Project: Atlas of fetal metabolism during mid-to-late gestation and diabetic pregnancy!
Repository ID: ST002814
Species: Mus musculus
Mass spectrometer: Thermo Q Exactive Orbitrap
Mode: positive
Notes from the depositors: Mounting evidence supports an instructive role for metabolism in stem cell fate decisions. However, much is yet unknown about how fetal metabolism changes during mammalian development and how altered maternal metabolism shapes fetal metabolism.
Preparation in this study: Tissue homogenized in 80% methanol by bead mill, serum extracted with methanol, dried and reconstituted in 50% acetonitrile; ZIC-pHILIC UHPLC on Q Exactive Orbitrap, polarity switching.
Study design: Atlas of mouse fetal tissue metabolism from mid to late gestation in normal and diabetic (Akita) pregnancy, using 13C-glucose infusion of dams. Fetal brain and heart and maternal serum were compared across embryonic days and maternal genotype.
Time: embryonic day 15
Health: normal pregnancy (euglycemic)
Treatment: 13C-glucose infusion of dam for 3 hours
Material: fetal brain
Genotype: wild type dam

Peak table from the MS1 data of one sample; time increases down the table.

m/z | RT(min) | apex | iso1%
209.069 | 14.70 | 1.5e4 | -
432.885 | 14.70 | 5.5e3 | -
78.956 | 14.70 | 5.0e3 | -
251.054 | 14.70 | 4.6e3 | -
222.112 | 14.70 | 4.3e3 | -
342.169 | 14.70 | 4.1e3 | -
212.127 | 14.75 | 4.8e4 | -
212.010 | 14.75 | 3.6e4 | -
286.200 | 14.75 | 4.7e3 | -
141.065 | 14.82 | 4.7e3 | -
434.890 | 14.87 | 2.2e4 | -
417.864 | 14.87 | 1.0e4 | -
142.122 | 14.87 | 7.2e3 | -
204.159 | 14.87 | 6.1e3 | -
480.859 | 14.87 | 5.9e3 | -
226.179 | 14.87 | 5.7e3 | -
152.070 | 14.87 | 5.0e3 | -
213.184 | 14.87 | 4.4e3 | -
274.056 | 14.93 | 2.7e4 | -
497.886 | 14.93 | 1.1e4 | -
439.846 | 14.93 | 7.9e3 | -
100.039 | 14.93 | 5.9e3 | -
342.201 | 14.93 | 5.2e3 | -
118.052 | 14.93 | 4.7e3 | -
199.014 | 14.99 | 4.8e3 | -
232.190 | 14.99 | 4.2e3 | -
212.074 | 15.05 | 1.7e4 | -
312.999 | 15.05 | 8.7e3 | -
304.936 | 15.05 | 6.3e3 | -
230.174 | 15.05 | 5.0e3 | -
187.144 | 15.05 | 4.6e3 | -
221.023 | 15.11 | 6.4e3 | -
267.976 | 15.11 | 5.7e3 | -
205.118 | 15.11 | 4.9e3 | -
214.180 | 15.16 | 6.4e3 | -
175.107 | 15.16 | 5.7e3 | -
207.059 | 15.16 | 5.0e3 | -
118.082 | 15.16 | 4.6e3 | -
212.069 | 15.23 | 9.7e3 | -
710.362 | 15.23 | 7.4e3 | -
104.099 | 15.23 | 5.0e3 | -
276.053 | 15.23 | 4.6e3 | -
88.058 | 15.23 | 4.6e3 | -
133.086 | 15.23 | 4.5e3 | -
122.006 | 15.28 | 5.0e4 | -
212.117 | 15.28 | 1.7e4 | -
102.013 | 15.28 | 5.2e3 | -
189.148 | 15.28 | 4.9e3 | -
91.054 | 15.28 | 4.1e3 | -
140.997 | 15.34 | 5.1e3 | -
197.008 | 15.40 | 1.6e4 | -
143.048 | 15.40 | 8.3e3 | -
280.983 | 15.40 | 7.8e3 | -
185.153 | 15.40 | 6.6e3 | -
163.075 | 15.40 | 6.4e3 | -
118.121 | 15.40 | 5.6e3 | -
190.143 | 15.46 | 7.4e3 | -
292.907 | 15.46 | 5.0e3 | -
212.010 | 15.52 | 4.1e4 | -
375.936 | 15.52 | 1.1e4 | -
124.043 | 15.52 | 1.1e4 | -
299.304 | 15.52 | 5.2e3 | -
227.138 | 15.52 | 4.8e3 | -
193.094 | 15.58 | 3.9e4 | -
136.946 | 15.58 | 6.0e3 | -
212.047 | 15.58 | 5.7e3 | -
200.201 | 15.58 | 5.2e3 | -
127.075 | 15.58 | 5.1e3 | -
141.051 | 15.64 | 4.8e4 | -
203.052 | 15.64 | 6.0e3 | -
201.123 | 15.64 | 5.8e3 | -
353.206 | 15.64 | 5.2e3 | -
213.112 | 15.64 | 4.7e3 | -
212.053 | 15.70 | 1.9e4 | -
445.163 | 15.75 | 5.5e3 | -
220.132 | 15.75 | 5.2e3 | -
432.885 | 15.81 | 5.2e3 | -
279.092 | 15.81 | 5.1e3 | -
277.087 | 15.81 | 4.6e3 | -
101.060 | 15.81 | 4.6e3 | -
112.051 | 15.87 | 7.5e3 | -
384.220 | 15.87 | 5.5e3 | -
223.986 | 15.93 | 8.6e3 | -
373.944 | 15.93 | 7.3e3 | -
275.977 | 15.93 | 5.5e3 | -
621.692 | 15.93 | 5.0e3 | -
222.112 | 15.93 | 4.8e3 | -
212.054 | 15.99 | 1.9e4 | -
277.957 | 15.99 | 8.0e3 | -
108.081 | 15.99 | 4.2e3 | -
198.000 | 16.05 | 3.1e4 | -
199.979 | 16.05 | 6.7e3 | -
392.286 | 16.05 | 6.0e3 | -
331.943 | 16.05 | 5.4e3 | -
219.047 | 16.05 | 4.4e3 | -
212.125 | 16.10 | 3.2e4 | -
202.068 | 16.10 | 9.1e3 | -
123.007 | 16.10 | 6.9e3 | -
135.080 | 16.10 | 5.1e3 | -
212.068 | 16.16 | 1.1e4 | -
